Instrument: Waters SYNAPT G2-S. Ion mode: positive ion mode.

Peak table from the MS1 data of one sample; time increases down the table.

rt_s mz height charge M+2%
1413 338.161 4.9e2 - -
1413 877.760 4.0e2 - -
1413 945.777 3.8e2 2 -
1413 920.278 6.0e2 1 -
1414 250.068 5.8e2 - -
1416 850.741 5.5e2 - -
1416 822.712 5.3e2 - -
1416 126.101 5.1e2 - -
1416 322.168 6.1e2 - -
1416 285.327 5.0e2 - -
1416 665.553 3.8e2 - -
1416 946.775 4.8e2 - -
1416 668.231 4.7e2 - -
1418 444.160 5.6e2 - -
1420 279.124 4.6e2 - -
1420 343.279 5.0e2 - -
1420 794.683 4.9e2 - -
1420 874.736 4.6e2 - -
1420 796.702 4.4e2 - -
1420 921.276 4.4e2 - -
1421 659.173 7.4e2 - -
1421 194.972 4.6e2 - -
1421 820.695 4.3e2 - -
1422 367.110 4.4e2 - -
1422 136.010 7.2e2 - -
1422 251.065 4.2e2 - -
1422 448.115 3.8e2 - -
1422 947.276 6.0e2 - -
1422 1079.304 5.4e2 1 -
1423 206.133 4.8e2 - -
1423 974.281 4.7e2 - -
1423 79.984 4.1e2 - -
1423 551.613 4.9e2 - -
1423 317.073 4.6e2 - -
1423 839.741 4.2e2 - -
1423 136.007 5.4e2 - -
1423 656.217 5.3e2 - -
1423 300.137 4.5e2 - -
1423 231.099 4.4e2 - -
1424 182.186 5.1e2 - -
